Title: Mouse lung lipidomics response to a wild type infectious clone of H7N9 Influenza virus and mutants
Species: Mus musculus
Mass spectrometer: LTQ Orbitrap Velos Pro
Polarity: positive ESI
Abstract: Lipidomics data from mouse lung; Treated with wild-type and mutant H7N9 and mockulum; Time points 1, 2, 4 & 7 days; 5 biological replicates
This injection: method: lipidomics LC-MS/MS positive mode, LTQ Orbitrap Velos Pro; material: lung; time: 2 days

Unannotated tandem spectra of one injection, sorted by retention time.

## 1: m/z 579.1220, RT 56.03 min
| Mass | int % |
| :-: | :-: |
| 221.155 | 98 |
| 222.184 | 49 |
| 223.061 | 81 |
| 281.059 | 49 |
| 282.164 | 22 |
| 283.074 | 37 |
| 355.147 | 70 |
| 356.259 | 44 |
| 357.117 | 100 |
| 415.248 | 21 |
| 416.103 | 31 |
| 417.075 | 90 |
| 490.170 | 20 |
| 491.081 | 91 |

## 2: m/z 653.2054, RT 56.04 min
| Mass | int % |
| :-: | :-: |
| 171.137 | 37 |
| 175.080 | 30 |
| 215.104 | 34 |
| 265.220 | 29 |
| 309.355 | 72 |
| 312.251 | 29 |
| 322.282 | 32 |
| 334.335 | 35 |
| 367.382 | 55 |
| 590.697 | 29 |
| 608.347 | 36 |
| 634.738 | 100 |
| 635.645 | 70 |
| 637.235 | 49 |

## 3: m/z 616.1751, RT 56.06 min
| Mass | int % |
| :-: | :-: |
| 149.044 | 17 |
| 151.041 | 17 |
| 221.084 | 13 |
| 223.080 | 33 |
| 241.091 | 16 |
| 287.005 | 30 |
| 288.006 | 16 |
| 289.003 | 18 |
| 301.058 | 18 |
| 357.066 | 50 |
| 358.066 | 54 |
| 359.064 | 100 |
| 360.065 | 35 |
| 361.062 | 31 |

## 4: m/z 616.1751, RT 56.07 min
| Mass | int % |
| :-: | :-: |
| 223.030 | 5 |
| 283.035 | 5 |
| 285.036 | 4 |
| 355.081 | 4 |
| 356.101 | 8 |
| 357.098 | 52 |
| 358.071 | 55 |
| 359.064 | 100 |
| 360.080 | 39 |
| 361.072 | 38 |
| 373.084 | 3 |
| 375.107 | 6 |
| 583.170 | 13 |
| 599.184 | 7 |

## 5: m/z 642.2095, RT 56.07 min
| Mass | int % |
| :-: | :-: |
| 269.297 | 37 |
| 283.259 | 52 |
| 311.142 | 35 |
| 326.009 | 49 |
| 357.034 | 31 |
| 371.326 | 66 |
| 373.121 | 31 |
| 374.371 | 38 |
| 432.140 | 68 |
| 565.213 | 39 |
| 579.112 | 100 |
| 607.363 | 31 |
| 623.787 | 95 |
| 624.750 | 48 |

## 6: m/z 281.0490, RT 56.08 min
| Mass | int % |
| :-: | :-: |
| 97.105 | 4 |
| 151.185 | 6 |
| 164.888 | 5 |
| 167.120 | 4 |
| 206.056 | 4 |
| 207.108 | 7 |
| 221.099 | 30 |
| 223.039 | 7 |
| 234.994 | 6 |
| 239.086 | 8 |
| 245.277 | 26 |
| 263.236 | 100 |
| 264.221 | 4 |
| 265.033 | 11 |

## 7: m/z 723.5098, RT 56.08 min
| Mass | int % |
| :-: | :-: |
| 184.044 | 8 |
| 185.155 | 3 |
| 506.415 | 3 |
| 577.693 | 5 |
| 599.522 | 100 |
| 608.673 | 4 |
| 624.510 | 3 |
| 625.572 | 14 |
| 663.315 | 5 |
| 664.459 | 42 |
| 678.358 | 6 |
| 680.590 | 4 |
| 705.810 | 10 |
| 706.571 | 13 |

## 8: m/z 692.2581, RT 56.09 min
| Mass | int % |
| :-: | :-: |
| 184.012 | 37 |
| 309.312 | 23 |
| 509.600 | 5 |
| 549.598 | 10 |
| 550.576 | 8 |
| 551.555 | 100 |
| 594.187 | 7 |
| 632.352 | 9 |
| 646.875 | 10 |
| 647.687 | 18 |
| 655.742 | 8 |
| 673.725 | 12 |
| 674.595 | 27 |
| 675.525 | 6 |

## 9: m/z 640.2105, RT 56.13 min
| Mass | int % |
| :-: | :-: |
| 165.163 | 15 |
| 176.909 | 15 |
| 283.270 | 41 |
| 311.186 | 36 |
| 355.076 | 45 |
| 357.140 | 80 |
| 383.328 | 18 |
| 385.349 | 28 |
| 431.195 | 36 |
| 521.166 | 100 |
| 541.179 | 18 |
| 593.246 | 28 |
| 622.639 | 65 |
| 623.316 | 94 |

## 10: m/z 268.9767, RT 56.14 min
| Mass | int % |
| :-: | :-: |
| 251.967 | 5 |
| 252.964 | 9 |
| 253.954 | 1 |
| 255.947 | 1 |
| 268.978 | 100 |

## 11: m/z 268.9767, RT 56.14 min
| Mass | int % |
| :-: | :-: |
| 135.073 | 4 |
| 141.094 | 4 |
| 157.004 | 3 |
| 163.088 | 4 |
| 167.141 | 4 |
| 209.054 | 7 |
| 211.134 | 6 |
| 213.130 | 12 |
| 233.237 | 29 |
| 250.200 | 7 |
| 251.148 | 100 |
| 251.992 | 10 |
| 253.271 | 7 |
| 255.939 | 3 |

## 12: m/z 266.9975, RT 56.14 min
| Mass | int % |
| :-: | :-: |
| 250.966 | 2 |
| 251.974 | 1 |
| 266.998 | 100 |
